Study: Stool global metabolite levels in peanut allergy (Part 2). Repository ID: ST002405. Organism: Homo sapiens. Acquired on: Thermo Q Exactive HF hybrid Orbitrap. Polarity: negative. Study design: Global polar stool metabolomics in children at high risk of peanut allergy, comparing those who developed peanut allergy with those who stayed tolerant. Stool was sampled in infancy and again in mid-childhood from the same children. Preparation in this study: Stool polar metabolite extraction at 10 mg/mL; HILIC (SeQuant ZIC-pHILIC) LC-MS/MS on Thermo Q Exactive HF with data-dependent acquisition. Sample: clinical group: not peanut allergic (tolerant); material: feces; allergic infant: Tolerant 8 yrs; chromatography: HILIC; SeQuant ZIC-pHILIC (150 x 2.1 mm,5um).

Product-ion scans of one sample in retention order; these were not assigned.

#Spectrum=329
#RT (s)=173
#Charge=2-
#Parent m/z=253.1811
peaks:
59.013 <5>
71.013 <6>
96.959 <11>
155.302 <9>
183.102 <15>
188.131 <16>
244.176 <13>
251.203 <11>
253.182 <999>
END

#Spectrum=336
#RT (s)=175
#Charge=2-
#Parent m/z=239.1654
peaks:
59.013 <11>
96.959 <14>
183.102 <8>
195.138 <14>
223.029 <11>
223.171 <11>
230.162 <7>
239.166 <999>
267.197 <9>
END

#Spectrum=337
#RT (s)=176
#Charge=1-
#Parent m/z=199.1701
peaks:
96.958 <5>
199.170 <999>
END

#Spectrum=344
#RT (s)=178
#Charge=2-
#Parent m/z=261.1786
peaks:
59.013 <25>
96.959 <12>
129.091 <10>
225.150 <15>
239.165 <9>
252.173 <26>
257.176 <7>
261.179 <999>
265.182 <10>
293.214 <10>
300.327 <6>
463.344 <13>
END

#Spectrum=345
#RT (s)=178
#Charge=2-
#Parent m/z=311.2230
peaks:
79.956 <54>
119.049 <103>
139.112 <41>
170.004 <15>
171.102 <129>
183.012 <596>
185.118 <22>
197.027 <54>
197.118 <20>
201.113 <18>
211.134 <60>
275.203 <20>
293.213 <215>
311.223 <999>
END

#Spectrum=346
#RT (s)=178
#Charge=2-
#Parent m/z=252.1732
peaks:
59.013 <18>
69.033 <32>
71.013 <8>
78.980 <9>
83.049 <10>
90.666 <8>
96.959 <45>
167.071 <20>
216.145 <8>
239.166 <10>
243.168 <26>
249.188 <11>
252.173 <999>
265.182 <21>
END

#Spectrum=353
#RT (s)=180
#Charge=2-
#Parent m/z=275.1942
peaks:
59.013 <11>
79.956 <13>
95.951 <9>
96.959 <66>
225.149 <10>
239.166 <16>
257.177 <7>
266.189 <27>
275.194 <999>
293.213 <13>
300.372 <8>
311.222 <14>
END

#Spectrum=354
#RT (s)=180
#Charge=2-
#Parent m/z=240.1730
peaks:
96.959 <13>
99.080 <10>
129.091 <18>
201.113 <5>
240.173 <999>
279.233 <5>
307.264 <12>
END

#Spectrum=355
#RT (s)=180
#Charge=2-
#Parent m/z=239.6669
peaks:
59.013 <7>
71.013 <8>
77.946 <6>
82.676 <6>
96.959 <28>
107.885 <7>
129.091 <10>
132.988 <8>
132.999 <7>
155.069 <6>
155.118 <7>
189.620 <6>
239.667 <999>
300.372 <10>
END

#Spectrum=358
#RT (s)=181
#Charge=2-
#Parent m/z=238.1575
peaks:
59.013 <45>
69.033 <65>
71.012 <10>
77.947 <10>
83.049 <34>
96.959 <63>
107.888 <10>
115.039 <10>
123.081 <28>
167.071 <58>
202.129 <10>
221.157 <10>
229.153 <27>
238.158 <999>
END

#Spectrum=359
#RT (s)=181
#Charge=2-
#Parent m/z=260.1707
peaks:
57.033 <9>
59.013 <43>
71.013 <7>
71.049 <8>
83.049 <7>
96.231 <8>
96.959 <24>
115.039 <7>
143.070 <9>
210.126 <19>
238.157 <8>
251.166 <53>
260.171 <999>
265.182 <7>
END

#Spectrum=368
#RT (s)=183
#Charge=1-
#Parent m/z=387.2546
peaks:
69.034 <8>
387.255 <999>
END

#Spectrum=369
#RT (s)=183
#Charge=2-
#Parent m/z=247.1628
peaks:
59.013 <34>
71.012 <7>
96.960 <13>
115.039 <12>
129.091 <11>
211.135 <26>
238.157 <27>
239.166 <12>
247.163 <999>
257.176 <7>
265.181 <7>
435.313 <12>
END

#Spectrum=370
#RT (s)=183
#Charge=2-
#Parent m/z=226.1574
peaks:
96.959 <36>
99.080 <15>
129.091 <28>
161.107 <15>
183.103 <13>
226.158 <999>
237.186 <6>
267.198 <6>
279.233 <37>
300.374 <8>
END

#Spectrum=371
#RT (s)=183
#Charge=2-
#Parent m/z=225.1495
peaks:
54.130 <18>
59.012 <80>
79.956 <56>
82.055 <23>
96.230 <20>
96.959 <121>
155.070 <111>
183.420 <21>
184.493 <17>
225.149 <999>
239.166 <167>
277.222 <17>
305.215 <51>
335.225 <18>
END

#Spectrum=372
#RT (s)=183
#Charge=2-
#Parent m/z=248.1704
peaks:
59.013 <28>
79.956 <16>
96.959 <18>
129.091 <11>
132.833 <5>
154.942 <5>
185.117 <5>
239.165 <26>
248.170 <999>
257.177 <15>
285.207 <6>
293.212 <14>
311.224 <5>
437.326 <14>
END

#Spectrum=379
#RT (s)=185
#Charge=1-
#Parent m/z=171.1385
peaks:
77.949 <5>
171.139 <999>
END

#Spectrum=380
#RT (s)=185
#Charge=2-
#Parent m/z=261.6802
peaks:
59.013 <14>
225.651 <12>
252.675 <22>
261.681 <999>
END

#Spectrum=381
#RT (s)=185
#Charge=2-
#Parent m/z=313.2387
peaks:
96.959 <11>
171.102 <23>
183.139 <5>
195.138 <5>
201.113 <51>
251.238 <20>
277.217 <12>
295.228 <60>
300.328 <5>
313.239 <999>
END

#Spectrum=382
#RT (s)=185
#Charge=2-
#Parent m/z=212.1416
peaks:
59.013 <11>
99.080 <11>
129.091 <26>
145.050 <8>
147.091 <9>
155.071 <19>
169.123 <17>
212.142 <999>
251.202 <29>
279.198 <7>
END

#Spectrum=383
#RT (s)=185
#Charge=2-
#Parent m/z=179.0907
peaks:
79.956 <999>
END

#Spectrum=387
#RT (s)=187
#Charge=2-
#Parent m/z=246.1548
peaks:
57.033 <8>
59.013 <46>
69.033 <9>
79.956 <7>
83.049 <7>
96.959 <25>
115.039 <20>
165.978 <25>
211.133 <7>
224.161 <15>
237.150 <55>
239.166 <7>
246.155 <999>
255.160 <7>
END

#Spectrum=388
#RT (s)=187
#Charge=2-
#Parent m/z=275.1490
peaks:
59.012 <9>
79.956 <23>
95.951 <29>
96.959 <120>
239.165 <10>
266.190 <15>
275.148 <999>
293.211 <6>
END

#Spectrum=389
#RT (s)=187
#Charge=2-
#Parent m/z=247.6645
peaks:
59.013 <33>
71.013 <6>
96.959 <13>
115.039 <12>
129.091 <13>
165.979 <11>
167.974 <19>
211.636 <15>
238.660 <20>
239.164 <14>
247.665 <999>
257.177 <5>
293.213 <5>
END

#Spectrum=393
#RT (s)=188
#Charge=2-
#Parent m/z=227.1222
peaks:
57.974 <8>
72.992 <14>
86.060 <167>
93.034 <33>
96.959 <22>
121.029 <25>
209.119 <8>
227.122 <999>
END

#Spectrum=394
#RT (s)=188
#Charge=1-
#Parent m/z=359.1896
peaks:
79.956 <999>
359.191 <719>
END

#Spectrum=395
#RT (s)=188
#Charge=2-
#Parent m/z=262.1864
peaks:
59.013 <11>
96.959 <10>
253.180 <10>
262.186 <999>
300.323 <6>
END

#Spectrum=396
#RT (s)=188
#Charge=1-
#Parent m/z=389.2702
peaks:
69.034 <6>
389.271 <999>
END

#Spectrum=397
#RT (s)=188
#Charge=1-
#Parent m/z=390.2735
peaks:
69.033 <5>
390.274 <999>
END

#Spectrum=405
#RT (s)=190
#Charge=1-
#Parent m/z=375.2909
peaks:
79.956 <16>
375.291 <999>
END

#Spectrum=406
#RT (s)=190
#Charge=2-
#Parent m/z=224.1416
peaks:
59.013 <109>
69.034 <229>
75.050 <40>
77.948 <42>
82.223 <51>
86.094 <40>
96.959 <121>
107.887 <44>
123.081 <106>
133.284 <46>
167.072 <319>
183.669 <42>
224.142 <999>
237.150 <42>
END

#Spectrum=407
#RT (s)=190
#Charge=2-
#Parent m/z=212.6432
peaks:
79.956 <79>
95.951 <133>
96.959 <163>
129.091 <12>
212.644 <999>
219.070 <33>
252.205 <13>
273.118 <67>
286.126 <13>
287.133 <77>
301.147 <42>
320.132 <25>
367.195 <112>
382.219 <78>
END

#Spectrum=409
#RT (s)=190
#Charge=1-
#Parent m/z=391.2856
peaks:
69.034 <6>
96.959 <8>
343.265 <6>
391.283 <999>
END

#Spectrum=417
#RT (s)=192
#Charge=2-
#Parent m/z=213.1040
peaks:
79.956 <404>
94.805 <19>
95.951 <750>
96.959 <892>
169.087 <19>
204.145 <24>
213.105 <999>
219.070 <133>
233.086 <109>
END

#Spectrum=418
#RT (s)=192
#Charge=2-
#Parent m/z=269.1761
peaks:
59.013 <59>
71.013 <8>
73.028 <6>
87.044 <8>
96.959 <18>
115.039 <6>
129.091 <13>
143.071 <15>
145.050 <6>
233.147 <14>
239.164 <6>
260.171 <54>
269.176 <999>
479.340 <31>
END

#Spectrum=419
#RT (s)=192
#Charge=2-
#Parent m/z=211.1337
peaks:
59.012 <23>
69.033 <79>
70.702 <21>
81.977 <28>
85.028 <87>
86.031 <25>
86.060 <898>
86.372 <20>
96.958 <21>
107.887 <21>
123.080 <58>
133.201 <24>
167.069 <95>
211.132 <999>
END

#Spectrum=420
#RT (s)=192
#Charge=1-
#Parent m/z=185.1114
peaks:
57.975 <159>
140.053 <59>
185.112 <999>
END

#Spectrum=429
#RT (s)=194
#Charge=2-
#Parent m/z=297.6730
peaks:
59.013 <20>
120.081 <7>
124.076 <37>
125.079 <10>
134.097 <73>
135.100 <25>
235.131 <17>
247.182 <6>
248.185 <7>
259.182 <65>
260.185 <60>
291.172 <62>
292.175 <55>
297.674 <999>
END

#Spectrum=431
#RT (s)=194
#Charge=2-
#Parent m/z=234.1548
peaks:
59.013 <82>
79.956 <39>
96.959 <154>
129.091 <24>
164.071 <14>
167.143 <29>
173.081 <14>
225.149 <36>
234.154 <999>
255.160 <15>
257.176 <71>
265.179 <27>
371.259 <28>
409.298 <81>
END

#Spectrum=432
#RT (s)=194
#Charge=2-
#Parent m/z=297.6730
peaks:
59.013 <20>
124.076 <39>
125.080 <13>
134.097 <75>
135.100 <26>
234.629 <6>
235.131 <17>
247.183 <9>
248.186 <6>
259.182 <70>
260.185 <65>
291.172 <59>
292.175 <51>
297.674 <999>
END

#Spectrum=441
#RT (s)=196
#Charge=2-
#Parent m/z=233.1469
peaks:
59.013 <146>
79.956 <77>
96.959 <120>
115.039 <52>
120.081 <206>
124.076 <45>
129.091 <64>
167.143 <47>
224.142 <63>
233.146 <999>
255.160 <80>
257.175 <53>
342.158 <85>
407.279 <84>
END

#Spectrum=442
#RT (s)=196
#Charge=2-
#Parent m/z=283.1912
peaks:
59.013 <21>
79.957 <28>
82.700 <7>
86.593 <6>
90.767 <7>
95.951 <15>
96.959 <103>
132.971 <6>
171.103 <12>
239.164 <6>
265.181 <18>
274.187 <40>
283.191 <999>
300.377 <10>
END

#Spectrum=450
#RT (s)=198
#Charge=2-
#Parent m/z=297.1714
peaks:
59.013 <19>
94.065 <5>
120.081 <8>
122.097 <6>
124.076 <54>
134.097 <102>
165.103 <8>
166.086 <6>
219.150 <8>
234.630 <19>
247.182 <13>
259.182 <128>
291.172 <117>
297.172 <999>
END

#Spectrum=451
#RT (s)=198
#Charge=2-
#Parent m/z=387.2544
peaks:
69.033 <8>
96.959 <11>
300.376 <6>
387.255 <999>
END

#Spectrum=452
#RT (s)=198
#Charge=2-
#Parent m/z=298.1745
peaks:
59.013 <15>
124.076 <33>
125.079 <15>
134.097 <53>
135.100 <28>
211.076 <8>
235.633 <12>
259.182 <48>
260.186 <55>
261.188 <27>
291.172 <32>
292.175 <47>
293.178 <31>
298.175 <999>
END

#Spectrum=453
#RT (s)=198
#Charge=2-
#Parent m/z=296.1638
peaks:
120.081 <275>
122.097 <55>
124.076 <918>
134.097 <132>
166.087 <64>
233.622 <250>
245.166 <85>
254.179 <90>
255.187 <62>
257.166 <160>
259.182 <134>
291.172 <179>
296.164 <999>
299.178 <60>
END

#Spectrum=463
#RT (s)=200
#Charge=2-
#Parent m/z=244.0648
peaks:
73.011 <999>
79.956 <38>
96.045 <28>
126.055 <487>
170.045 <23>
244.065 <127>
END

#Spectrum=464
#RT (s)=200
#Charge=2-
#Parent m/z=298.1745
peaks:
59.013 <17>
120.081 <7>
124.076 <32>
125.079 <15>
134.097 <57>
135.100 <32>
235.633 <12>
259.182 <40>
260.185 <56>
261.189 <27>
291.172 <33>
292.176 <46>
293.178 <29>
298.175 <999>
END

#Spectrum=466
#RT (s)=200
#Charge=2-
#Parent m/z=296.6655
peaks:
59.013 <168>
120.081 <153>
124.076 <704>
125.079 <98>
134.097 <772>
234.630 <148>
247.182 <107>
257.166 <81>
259.182 <999>
291.172 <889>
296.666 <463>
342.159 <207>
343.163 <284>
468.247 <202>
END

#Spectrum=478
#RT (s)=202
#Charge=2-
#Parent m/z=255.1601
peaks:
57.033 <130>
59.013 <76>
73.028 <15>
83.049 <11>
96.958 <27>
115.038 <25>
123.080 <36>
151.112 <37>
193.123 <84>
219.102 <11>
237.114 <122>
237.145 <15>
246.155 <49>
255.159 <999>
END

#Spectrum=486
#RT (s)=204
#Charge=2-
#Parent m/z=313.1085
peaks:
81.034 <57>
95.049 <18>
107.049 <44>
117.033 <6>
119.049 <27>
121.065 <10>
123.044 <107>
147.045 <34>
161.023 <6>
161.060 <14>
189.055 <6>
205.051 <44>
269.118 <45>
313.109 <999>
END

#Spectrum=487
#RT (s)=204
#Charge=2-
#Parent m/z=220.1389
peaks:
59.013 <77>
79.956 <36>
96.959 <55>
127.075 <13>
184.110 <48>
185.118 <17>
188.034 <42>
211.133 <35>
220.139 <999>
237.150 <14>
255.160 <20>
257.177 <36>
300.376 <39>
381.264 <17>
END

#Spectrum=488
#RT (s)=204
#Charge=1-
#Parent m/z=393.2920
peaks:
79.956 <14>
80.964 <40>
300.373 <5>
311.224 <32>
393.293 <999>
END

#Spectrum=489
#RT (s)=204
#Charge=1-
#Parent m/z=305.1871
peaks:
59.013 <183>
93.034 <10>
108.081 <19>
120.081 <17>
124.076 <210>
134.097 <31>
136.112 <84>
165.103 <34>
180.102 <12>
211.076 <9>
233.166 <113>
261.198 <103>
296.164 <8>
305.188 <999>
END

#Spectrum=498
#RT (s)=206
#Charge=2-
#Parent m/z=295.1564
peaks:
120.081 <159>
122.060 <203>
123.068 <123>
124.076 <422>
134.097 <79>
232.614 <129>
253.171 <127>
255.151 <305>
257.165 <114>
259.181 <91>
287.140 <133>
289.155 <85>
291.172 <181>
295.156 <999>
END

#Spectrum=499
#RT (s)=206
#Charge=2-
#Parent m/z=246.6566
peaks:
59.013 <41>
69.033 <54>
71.013 <13>
96.959 <12>
115.040 <22>
123.080 <12>
167.070 <47>
168.074 <14>
211.135 <14>
224.643 <25>
237.652 <48>
238.158 <48>
239.163 <14>
246.657 <999>
END

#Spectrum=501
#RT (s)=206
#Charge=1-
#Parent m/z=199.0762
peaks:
93.034 <782>
199.076 <999>
END

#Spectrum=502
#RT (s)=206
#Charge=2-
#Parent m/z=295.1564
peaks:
120.081 <151>
122.060 <136>
123.068 <77>
124.076 <414>
134.097 <71>
232.614 <112>
245.165 <56>
253.172 <112>
255.151 <301>
257.166 <91>
259.182 <82>
287.142 <113>
291.172 <181>
295.156 <999>
END

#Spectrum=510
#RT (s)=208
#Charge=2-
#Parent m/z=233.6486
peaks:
59.012 <110>
79.956 <75>
96.959 <416>
115.039 <82>
120.081 <225>
124.076 <204>
225.149 <77>
233.649 <999>
254.179 <135>
279.232 <75>
298.169 <80>
300.376 <96>
342.159 <391>
364.242 <49>
END

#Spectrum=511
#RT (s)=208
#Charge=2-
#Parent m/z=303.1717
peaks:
59.013 <43>
95.037 <28>
109.052 <23>
124.076 <166>
134.097 <999>
166.087 <86>
178.087 <425>
259.183 <40>
303.173 <177>
END
